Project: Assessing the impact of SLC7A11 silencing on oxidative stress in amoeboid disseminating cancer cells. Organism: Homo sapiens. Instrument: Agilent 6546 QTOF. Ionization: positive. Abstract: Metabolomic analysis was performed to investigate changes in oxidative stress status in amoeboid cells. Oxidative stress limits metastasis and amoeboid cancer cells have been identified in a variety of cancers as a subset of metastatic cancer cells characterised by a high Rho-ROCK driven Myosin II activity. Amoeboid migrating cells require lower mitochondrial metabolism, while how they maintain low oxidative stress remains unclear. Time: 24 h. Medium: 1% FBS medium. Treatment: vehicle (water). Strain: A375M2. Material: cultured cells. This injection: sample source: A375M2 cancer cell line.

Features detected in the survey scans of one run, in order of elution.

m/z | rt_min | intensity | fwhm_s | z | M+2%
469.180 | 14.86 | 7.3e3 | 6 | - | -
271.272 | 14.91 | 2.0e4 | 7 | - | -
293.145 | 14.91 | 1.0e4 | 5 | - | -
271.163 | 14.92 | 1.6e4 | 6 | 1 | 18
169.096 | 14.92 | 5.7e3 | 6 | - | -
146.971 | 14.92 | 5.4e3 | 31 | - | -
453.208 | 14.94 | 8.0e3 | 6 | - | -
418.879 | 14.94 | 6.2e3 | 5 | - | -
274.272 | 14.96 | 1.8e4 | 6 | 1 | -
555.201 | 14.96 | 5.5e3 | 5 | - | -
240.230 | 14.97 | 1.6e4 | 6 | 1 | -
285.288 | 14.97 | 1.4e4 | 8 | 1 | -
567.274 | 14.97 | 7.5e3 | 6 | - | -
301.283 | 14.99 | 2.5e4 | 5 | 1 | -
435.208 | 14.99 | 5.8e3 | 4 | - | -
320.329 | 15.01 | 1.2e4 | 8 | 1 | -
240.134 | 15.01 | 1.1e4 | 5 | - | -
296.329 | 15.01 | 5.7e3 | 13 | - | -
501.194 | 15.02 | 1.9e4 | 4 | 1 | -
377.348 | 15.02 | 1.4e4 | 7 | 1 | -
218.152 | 15.02 | 8.9e3 | 6 | - | -
337.355 | 15.02 | 5.8e3 | 7 | - | -
230.246 | 15.04 | 1.7e4 | 5 | 1 | -
418.877 | 15.04 | 5.6e3 | 95 | - | -
431.195 | 15.06 | 7.4e3 | 7 | - | -
255.112 | 15.06 | 6.1e3 | 6 | - | -
327.129 | 15.09 | 1.0e4 | 5 | - | -
245.127 | 15.09 | 8.8e3 | 6 | - | -
261.108 | 15.09 | 6.8e3 | 6 | - | -
110.008 | 15.12 | 6.0e3 | 73 | - | -
186.220 | 15.14 | 2.1e4 | 6 | 1 | -
249.219 | 15.16 | 3.5e4 | 14 | 1 | -
252.266 | 15.16 | 7.8e3 | 5 | - | -
505.331 | 15.17 | 2.8e4 | 14 | 1 | -
343.293 | 15.17 | 1.9e4 | 5 | 1 | -
240.230 | 15.17 | 1.9e4 | 6 | 1 | -
501.195 | 15.17 | 1.1e4 | 10 | 1 | -
268.298 | 15.17 | 1.0e4 | 6 | - | -
238.251 | 15.17 | 6.1e3 | 6 | - | -
210.220 | 15.17 | 5.8e3 | 8 | - | -
266.282 | 15.17 | 5.6e3 | 5 | - | -
331.247 | 15.19 | 1.4e4 | 6 | - | -
365.275 | 15.19 | 1.0e4 | 5 | - | -
500.376 | 15.19 | 8.9e3 | 14 | - | -
469.181 | 15.19 | 6.6e3 | 5 | - | -
399.196 | 15.21 | 2.8e4 | 19 | 1 | -
288.288 | 15.21 | 1.2e4 | 5 | - | -
539.151 | 15.26 | 6.4e3 | 4 | - | -
246.126 | 15.27 | 6.2e3 | 5 | - | -
267.095 | 15.27 | 5.5e3 | 5 | - | -
250.176 | 15.39 | 1.3e4 | 11 | 1 | -
773.270 | 15.41 | 2.6e4 | 7 | 1 | -
768.316 | 15.41 | 1.0e4 | 5 | 1 | -
471.217 | 15.41 | 9.1e3 | 25 | 1 | -
466.238 | 15.41 | 5.5e3 | 5 | - | -
397.181 | 15.42 | 2.5e4 | 6 | 1 | -
733.278 | 15.42 | 1.2e4 | 5 | 1 | -
485.232 | 15.42 | 7.2e3 | 9 | - | -
664.197 | 15.44 | 1.8e4 | 5 | 1 | 22
441.206 | 15.46 | 1.5e4 | 6 | 1 | -
353.386 | 15.47 | 9.2e3 | 13 | - | -
244.262 | 15.49 | 9.9e3 | 5 | - | -
414.329 | 15.49 | 6.7e3 | 5 | 1 | -
227.124 | 15.51 | 1.6e4 | 7 | - | -
245.127 | 15.51 | 1.1e4 | 6 | - | -
305.154 | 15.51 | 7.8e3 | 151 | - | -
271.163 | 15.52 | 1.6e4 | 6 | - | -
169.096 | 15.52 | 8.2e3 | 5 | - | -
261.223 | 15.52 | 6.3e3 | 5 | - | -
301.073 | 15.54 | 1.9e4 | 7 | 1 | -
279.091 | 15.54 | 1.1e4 | 5 | - | -
318.277 | 15.57 | 5.8e3 | 6 | - | -
443.230 | 15.59 | 2.5e4 | 5 | 1 | -
435.151 | 15.59 | 1.1e4 | 10 | 1 | -
256.262 | 15.59 | 5.9e3 | 5 | - | -
426.162 | 15.59 | 5.7e3 | 6 | - | -
441.207 | 15.66 | 5.8e3 | 6 | - | -
288.288 | 15.71 | 1.9e4 | 4 | 1 | -
1178.616 | 15.71 | 7.0e3 | 5 | 1 | -
475.389 | 15.71 | 6.3e3 | 5 | - | -
1273.458 | 15.71 | 6.1e3 | 4 | 1 | -
643.267 | 15.71 | 5.6e3 | 6 | - | -
431.258 | 15.76 | 7.2e3 | 9 | - | -
367.134 | 15.76 | 6.4e3 | 5 | - | -
293.145 | 15.77 | 2.3e4 | 6 | 1 | -
211.143 | 15.77 | 2.0e4 | 6 | 1 | -
297.252 | 15.77 | 6.0e3 | 6 | - | -
773.270 | 15.81 | 1.6e4 | 6 | 1 | -
381.186 | 15.82 | 1.4e4 | 7 | 1 | -
657.305 | 15.84 | 7.7e3 | 13 | 1 | -
324.299 | 15.84 | 6.8e3 | 6 | - | -
451.170 | 15.89 | 7.2e3 | 11 | - | -
387.139 | 15.89 | 6.8e3 | 6 | - | -
249.156 | 15.89 | 6.5e3 | 148 | - | -
228.267 | 15.91 | 2.2e4 | 6 | 1 | -
276.267 | 15.91 | 1.2e4 | 5 | - | -
387.319 | 15.91 | 9.1e3 | 6 | 1 | -
228.242 | 15.92 | 2.4e4 | 4 | 1 | -
391.207 | 15.96 | 8.1e3 | 6 | - | -
611.242 | 15.97 | 9.5e3 | 6 | 1 | -
773.272 | 15.99 | 3.4e4 | 5 | 1 | 11
225.195 | 15.99 | 7.1e3 | 5 | - | -
467.155 | 16.01 | 1.0e4 | 5 | 1 | -
555.387 | 16.04 | 6.5e3 | 28 | - | -
102.091 | 16.06 | 1.8e4 | 7 | - | -
272.257 | 16.06 | 1.5e4 | 7 | 1 | -
264.897 | 16.06 | 9.1e3 | 225 | - | -
294.239 | 16.06 | 7.7e3 | 8 | - | -
389.181 | 16.08 | 7.8e3 | 5 | 1 | -
244.225 | 16.09 | 1.3e4 | 5 | - | -
626.241 | 16.09 | 6.3e3 | 18 | - | -
558.418 | 16.09 | 5.8e3 | 13 | 1 | -
664.197 | 16.11 | 3.0e4 | 15 | - | -
563.373 | 16.13 | 1.1e4 | 16 | 1 | -
402.319 | 16.13 | 9.3e3 | 5 | 1 | -
296.181 | 16.13 | 6.9e3 | 6 | - | -
273.108 | 16.14 | 1.6e4 | 7 | 1 | -
363.296 | 16.14 | 1.3e4 | 5 | 1 | -
265.103 | 16.14 | 5.6e3 | 7 | - | -
898.316 | 16.16 | 6.0e3 | 7 | 1 | -
381.186 | 16.18 | 8.4e3 | 8 | - | -
210.123 | 16.18 | 5.4e3 | 6 | - | -
277.251 | 16.23 | 2.4e4 | 23 | - | -
309.083 | 16.23 | 5.7e3 | 6 | - | -
751.289 | 16.24 | 8.9e3 | 4 | 1 | -
665.201 | 16.26 | 1.3e4 | 15 | 1 | -
337.123 | 16.26 | 8.1e3 | 8 | 1 | -
332.329 | 16.28 | 1.3e4 | 13 | - | -
342.371 | 16.28 | 8.9e3 | 5 | - | -
278.254 | 16.28 | 7.0e3 | 22 | - | -
538.249 | 16.29 | 1.2e4 | 7 | 1 | -
455.222 | 16.33 | 1.5e4 | 8 | 1 | -
341.386 | 16.34 | 8.3e3 | 31 | - | -
271.186 | 16.36 | 3.1e4 | 7 | 1 | -
486.164 | 16.36 | 1.2e4 | 5 | 1 | -
418.192 | 16.38 | 8.9e3 | 5 | 1 | -
396.210 | 16.38 | 8.2e3 | 6 | 1 | -
308.184 | 16.39 | 1.5e4 | 7 | 1 | -
402.356 | 16.41 | 1.3e4 | 20 | 1 | -
342.371 | 16.41 | 1.3e4 | 5 | 1 | -
522.352 | 16.43 | 1.3e4 | 30 | 1 | 22
310.158 | 16.43 | 5.9e3 | 4 | - | -
338.127 | 16.44 | 9.4e3 | 5 | 1 | -
544.334 | 16.44 | 9.3e3 | 24 | 1 | -
302.303 | 16.44 | 5.8e3 | 7 | - | -
340.355 | 16.46 | 1.7e4 | 5 | 1 | -
348.324 | 16.46 | 6.4e3 | 5 | - | -
339.152 | 16.48 | 2.0e4 | 5 | 1 | -
277.178 | 16.48 | 1.5e4 | 6 | 1 | -
268.262 | 16.48 | 9.6e3 | 6 | 1 | -
316.319 | 16.48 | 7.9e3 | 8 | - | -
113.059 | 16.48 | 5.9e3 | 6 | - | -
329.314 | 16.49 | 2.2e4 | 6 | 1 | -
309.129 | 16.49 | 1.8e4 | 6 | 1 | -
262.142 | 16.49 | 6.5e3 | 5 | - | -
351.296 | 16.49 | 5.6e3 | 6 | - | -
346.309 | 16.51 | 6.4e3 | 5 | - | -
258.278 | 16.53 | 9.1e3 | 5 | - | -
648.224 | 16.54 | 2.0e4 | 7 | - | -
342.372 | 16.54 | 1.3e4 | 4 | - | -
453.186 | 16.56 | 1.2e4 | 8 | 1 | -
898.319 | 16.56 | 6.3e3 | 6 | 1 | -
469.158 | 16.56 | 6.1e3 | 5 | - | -
590.454 | 16.58 | 6.0e3 | 8 | - | -
395.166 | 16.61 | 1.8e4 | 9 | 1 | -
411.139 | 16.61 | 6.3e3 | 7 | - | -
340.355 | 16.64 | 1.6e4 | 4 | - | -
309.129 | 16.66 | 1.2e4 | 6 | - | -
437.191 | 16.68 | 3.4e4 | 5 | 1 | -
453.165 | 16.68 | 1.9e4 | 6 | 1 | 12
649.227 | 16.68 | 8.3e3 | 8 | - | -
419.239 | 16.68 | 6.5e3 | 6 | - | -
103.955 | 16.69 | 3.6e4 | 309 | - | -
409.144 | 16.69 | 7.7e3 | 13 | - | -
146.972 | 16.69 | 6.6e3 | 81 | - | -
396.210 | 16.69 | 6.4e3 | 7 | - | -
311.145 | 16.71 | 3.5e4 | 11 | 1 | -
270.314 | 16.73 | 3.0e4 | 5 | 1 | -
664.198 | 16.73 | 1.5e4 | 8 | 1 | 26
489.301 | 16.73 | 1.0e4 | 12 | 1 | -
342.371 | 16.74 | 1.8e4 | 6 | 1 | -
769.300 | 16.74 | 1.4e4 | 10 | 1 | 18
785.272 | 16.74 | 6.0e3 | 8 | 1 | -
340.356 | 16.76 | 2.2e4 | 6 | - | -
287.084 | 16.76 | 1.9e4 | 7 | 1 | 16
447.124 | 16.76 | 1.0e4 | 5 | - | -
451.059 | 16.76 | 5.7e3 | 5 | - | -
790.248 | 16.78 | 7.8e3 | 6 | 1 | -
388.092 | 16.79 | 1.5e4 | 5 | 1 | -
268.273 | 16.81 | 5.8e3 | 5 | - | -
273.223 | 16.81 | 5.7e3 | 4 | - | -
299.181 | 16.83 | 1.2e4 | 5 | 1 | -
393.207 | 16.84 | 7.7e3 | 234 | - | -
348.324 | 16.84 | 7.3e3 | 5 | - | -
311.029 | 16.84 | 6.3e3 | 7 | - | -
116.052 | 16.84 | 5.6e3 | 9 | - | -
335.217 | 16.86 | 6.4e3 | 29 | - | -
245.077 | 16.86 | 5.7e3 | 6 | - | -
149.022 | 16.88 | 7.0e3 | 5 | - | -
619.197 | 16.88 | 6.3e3 | 7 | - | -
340.355 | 16.89 | 2.4e4 | 5 | 1 | -
445.180 | 16.89 | 7.2e3 | 13 | - | -
350.985 | 16.89 | 6.6e3 | 9 | - | -
898.318 | 16.91 | 1.6e4 | 20 | 1 | -
420.161 | 16.91 | 7.3e3 | 6 | - | -
355.147 | 16.93 | 3.3e4 | 6 | 1 | -
383.181 | 16.93 | 1.3e4 | 8 | 1 | -
282.278 | 16.93 | 1.3e4 | 5 | - | -
293.172 | 16.93 | 1.0e4 | 6 | - | -
316.319 | 16.93 | 9.4e3 | 5 | - | -
349.136 | 16.93 | 7.0e3 | 4 | - | -
348.988 | 16.93 | 6.8e3 | 9 | - | -
191.105 | 16.93 | 5.7e3 | 6 | - | -
419.169 | 16.94 | 1.9e4 | 7 | 1 | 14
346.309 | 16.94 | 9.5e3 | 5 | - | -
471.217 | 16.94 | 6.8e3 | 35 | 1 | -
300.288 | 16.94 | 5.5e3 | 6 | - | -
403.197 | 16.96 | 2.4e4 | 7 | 1 | 8
232.111 | 16.98 | 1.0e4 | 6 | - | -
515.280 | 16.99 | 1.5e4 | 20 | 1 | -
290.282 | 17.01 | 9.9e3 | 5 | - | -
338.259 | 17.01 | 6.5e3 | 4 | - | -
342.371 | 17.03 | 2.0e4 | 5 | 1 | -
385.160 | 17.03 | 7.5e3 | 6 | 1 | -
453.186 | 17.06 | 1.7e4 | 7 | 1 | -
326.377 | 17.06 | 1.3e4 | 14 | 1 | -
209.152 | 17.06 | 7.3e3 | 7 | - | -
469.159 | 17.06 | 6.8e3 | 6 | - | -
231.134 | 17.06 | 6.5e3 | 6 | - | -
621.413 | 17.06 | 6.3e3 | 14 | 1 | -
374.324 | 17.08 | 3.5e4 | 5 | 1 | -
277.176 | 17.08 | 1.0e4 | 8 | - | -
587.301 | 17.08 | 6.0e3 | 16 | 1 | -
789.245 | 17.09 | 3.5e4 | 6 | 1 | 18
340.355 | 17.09 | 2.9e4 | 5 | 1 | -
255.231 | 17.09 | 6.0e3 | 6 | - | -
449.146 | 17.11 | 1.8e4 | 6 | 1 | -
371.325 | 17.11 | 1.4e4 | 5 | 1 | -
467.136 | 17.11 | 5.5e3 | 5 | - | -
393.306 | 17.13 | 2.2e4 | 7 | 1 | -
268.262 | 17.13 | 8.9e3 | 6 | - | -
456.197 | 17.13 | 7.6e3 | 14 | 1 | -
537.207 | 17.13 | 7.0e3 | 7 | 1 | -
288.920 | 17.13 | 6.1e3 | 134 | - | -
365.312 | 17.14 | 3.4e4 | 5 | 1 | -
343.330 | 17.14 | 7.4e3 | 4 | - | -
437.192 | 17.14 | 7.3e3 | 5 | - | -
381.285 | 17.14 | 6.4e3 | 4 | - | -
338.261 | 17.16 | 1.1e4 | 5 | - | -
513.264 | 17.19 | 6.5e3 | 12 | - | -
469.160 | 17.19 | 5.7e3 | 6 | - | -
315.155 | 17.28 | 1.2e4 | 6 | - | -
331.129 | 17.28 | 9.7e3 | 6 | - | -
265.178 | 17.28 | 6.4e3 | 8 | - | -
121.976 | 17.28 | 5.6e3 | 22 | - | -
507.196 | 17.29 | 9.6e3 | 8 | 1 | -
488.298 | 17.33 | 6.9e3 | 6 | 1 | -
119.085 | 17.34 | 3.1e4 | 6 | 1 | -
967.589 | 17.34 | 2.1e4 | 6 | 1 | 32
432.236 | 17.34 | 1.9e4 | 6 | 1 | -
281.137 | 17.34 | 1.6e4 | 6 | 1 | -
135.080 | 17.34 | 1.3e4 | 6 | - | -
951.592 | 17.34 | 8.7e3 | 6 | 1 | 30
107.085 | 17.34 | 7.5e3 | 6 | - | -
983.563 | 17.34 | 6.5e3 | 6 | 1 | -
473.262 | 17.36 | 1.2e4 | 7 | - | -
753.572 | 17.36 | 6.0e3 | 6 | 1 | -
342.371 | 17.38 | 2.5e4 | 5 | 1 | -
256.299 | 17.38 | 1.5e4 | 7 | 1 | -
305.170 | 17.39 | 6.8e3 | 9 | - | -
617.246 | 17.41 | 2.6e4 | 9 | 1 | 10
400.340 | 17.41 | 7.2e3 | 5 | - | -
439.228 | 17.43 | 5.6e3 | 6 | - | -
391.327 | 17.44 | 2.0e4 | 5 | 1 | -
898.317 | 17.44 | 8.6e3 | 13 | 1 | -
339.384 | 17.44 | 5.6e3 | 14 | - | -
327.176 | 17.46 | 1.2e4 | 7 | - | -
475.322 | 17.46 | 8.5e3 | 31 | - | -
286.879 | 17.46 | 7.1e3 | 173 | - | -
329.134 | 17.46 | 6.7e3 | 7 | - | -
340.356 | 17.49 | 2.8e4 | 5 | 1 | -
395.165 | 17.49 | 2.4e4 | 13 | 1 | -
113.059 | 17.51 | 2.1e4 | 7 | - | -
393.150 | 17.51 | 8.8e3 | 6 | - | -
339.153 | 17.53 | 8.4e3 | 7 | - | -
295.188 | 17.53 | 6.1e3 | 6 | - | -
241.142 | 17.54 | 1.7e4 | 6 | 1 | -
269.137 | 17.54 | 1.5e4 | 6 | 1 | -
339.118 | 17.54 | 1.5e4 | 6 | 1 | -
135.080 | 17.54 | 1.1e4 | 6 | - | -
107.085 | 17.54 | 9.8e3 | 6 | - | -
181.121 | 17.54 | 8.5e3 | 7 | - | -
209.116 | 17.54 | 8.3e3 | 6 | - | -
163.074 | 17.54 | 8.2e3 | 6 | - | -
482.358 | 17.54 | 6.2e3 | 33 | 1 | -
469.145 | 17.56 | 1.4e4 | 6 | 1 | -
454.173 | 17.56 | 9.7e3 | 7 | - | -
448.215 | 17.56 | 7.7e3 | 4 | - | -
371.274 | 17.56 | 6.0e3 | 9 | - | -
329.228 | 17.56 | 5.7e3 | 11 | - | -
191.142 | 17.58 | 1.1e4 | 8 | - | -
476.355 | 17.58 | 8.7e3 | 5 | - | -
468.306 | 17.58 | 7.5e3 | 6 | 1 | -
1023.363 | 17.59 | 9.1e3 | 18 | 1 | 19
271.077 | 17.59 | 6.0e3 | 7 | - | -
305.282 | 17.61 | 9.7e3 | 39 | - | -
325.095 | 17.61 | 7.4e3 | 6 | - | -
395.160 | 17.61 | 6.6e3 | 5 | - | -
417.142 | 17.63 | 1.5e4 | 6 | - | -
330.946 | 17.63 | 9.8e3 | 8 | - | -
409.180 | 17.63 | 8.9e3 | 10 | - | -
332.944 | 17.63 | 6.8e3 | 7 | - | -
351.176 | 17.64 | 1.1e4 | 5 | 1 | -
963.499 | 17.64 | 7.5e3 | 5 | 1 | -
194.116 | 17.66 | 9.1e3 | 6 | - | -
493.244 | 17.66 | 7.8e3 | 6 | 2 | -
429.186 | 17.66 | 7.7e3 | 41 | - | -
734.486 | 17.66 | 6.6e3 | 5 | 1 | -
491.128 | 17.68 | 6.6e3 | 6 | - | -
355.280 | 17.68 | 6.1e3 | 41 | - | -
919.474 | 17.69 | 3.5e4 | 5 | 1 | 20
471.231 | 17.69 | 1.2e4 | 6 | 2 | -
335.217 | 17.69 | 7.3e3 | 24 | - | -
285.092 | 17.71 | 1.9e4 | 6 | 1 | -
690.458 | 17.71 | 7.0e3 | 6 | 1 | -
437.191 | 17.73 | 2.1e4 | 6 | 1 | -
307.075 | 17.73 | 1.7e4 | 5 | - | -
453.165 | 17.73 | 1.7e4 | 7 | - | -
449.145 | 17.73 | 8.9e3 | 5 | - | -
377.165 | 17.74 | 2.5e4 | 5 | 1 | -
273.087 | 17.74 | 1.2e4 | 7 | - | -
787.511 | 17.74 | 1.0e4 | 6 | 1 | -
179.069 | 17.74 | 7.2e3 | 6 | - | -
427.168 | 17.74 | 6.9e3 | 7 | - | -
651.390 | 17.74 | 6.0e3 | 5 | - | -
388.340 | 17.74 | 5.7e3 | 8 | - | -
411.197 | 17.76 | 1.7e4 | 17 | 1 | -
646.433 | 17.76 | 7.9e3 | 5 | 1 | -
929.544 | 17.76 | 6.8e3 | 5 | - | -
415.120 | 17.76 | 6.5e3 | 5 | - | -
325.283 | 17.78 | 1.2e4 | 5 | 1 | -
371.145 | 17.78 | 7.0e3 | 11 | - | -
426.355 | 17.79 | 7.3e3 | 5 | - | -
602.406 | 17.79 | 7.2e3 | 7 | 1 | -
607.362 | 17.79 | 7.1e3 | 5 | 1 | -
318.314 | 17.81 | 1.0e4 | 5 | - | -
451.192 | 17.83 | 1.0e4 | 5 | - | -
179.142 | 17.83 | 6.5e3 | 8 | - | -
421.218 | 17.83 | 5.8e3 | 6 | - | -
558.382 | 17.84 | 9.4e3 | 5 | 1 | -
249.108 | 17.84 | 7.9e3 | 6 | - | -
563.338 | 17.84 | 6.5e3 | 7 | 1 | -
423.197 | 17.86 | 1.6e4 | 6 | 1 | -
314.283 | 17.86 | 5.5e3 | 8 | - | -
539.207 | 17.88 | 2.1e4 | 6 | 1 | -
310.200 | 17.88 | 2.0e4 | 6 | 1 | -
331.129 | 17.88 | 1.9e4 | 6 | 1 | -
265.178 | 17.88 | 1.4e4 | 6 | 1 | -
555.182 | 17.88 | 8.9e3 | 6 | 1 | -
519.311 | 17.88 | 7.6e3 | 6 | - | -
534.251 | 17.88 | 7.2e3 | 5 | 1 | -
357.345 | 17.88 | 7.0e3 | 7 | - | -
293.172 | 17.88 | 5.5e3 | 7 | - | -
288.252 | 17.89 | 2.1e4 | 6 | 1 | -
105.953 | 17.89 | 1.7e4 | 291 | - | -
840.631 | 17.89 | 7.5e3 | 6 | 1 | -
471.218 | 17.89 | 7.2e3 | 22 | - | -
514.357 | 17.89 | 6.9e3 | 6 | 1 | -
700.508 | 17.89 | 5.7e3 | 6 | - | -
204.038 | 17.89 | 5.7e3 | 43 | - | -
1148.412 | 17.89 | 5.7e3 | 14 | 1 | -
470.330 | 17.91 | 7.7e3 | 6 | 1 | -
475.285 | 17.91 | 7.5e3 | 5 | - | -
342.371 | 17.91 | 6.5e3 | 5 | - | -
407.166 | 17.93 | 1.7e4 | 5 | 1 | -
431.259 | 17.94 | 7.8e3 | 6 | - | -
285.202 | 17.96 | 6.5e3 | 6 | - | -
373.254 | 17.96 | 6.3e3 | 6 | - | -
387.233 | 17.96 | 5.6e3 | 6 | - | -
329.228 | 17.98 | 8.4e3 | 6 | - | -
363.139 | 17.98 | 5.9e3 | 5 | - | -
1068.791 | 17.99 | 5.7e3 | 35 | - | -
572.362 | 18.03 | 7.3e3 | 86 | - | -
437.191 | 18.04 | 2.4e4 | 6 | 1 | -
337.233 | 18.04 | 2.1e4 | 6 | 1 | -
116.088 | 18.04 | 1.2e4 | 228 | - | -
453.166 | 18.04 | 1.2e4 | 8 | 1 | -
507.217 | 18.04 | 1.1e4 | 8 | 1 | -
927.665 | 18.04 | 6.6e3 | 11 | - | -
493.163 | 18.08 | 5.5e3 | 5 | - | -
963.500 | 18.09 | 1.9e4 | 5 | 1 | 19
493.243 | 18.09 | 1.5e4 | 5 | 2 | -
457.152 | 18.09 | 8.5e3 | 6 | 1 | -
435.170 | 18.09 | 5.7e3 | 7 | - | -
300.288 | 18.11 | 1.0e4 | 7 | - | -
425.285 | 18.11 | 5.8e3 | 24 | - | -
249.181 | 18.13 | 1.1e4 | 7 | - | -
191.142 | 18.13 | 8.3e3 | 8 | - | -
381.259 | 18.14 | 1.7e4 | 10 | 1 | -
471.231 | 18.14 | 1.7e4 | 6 | 2 | -
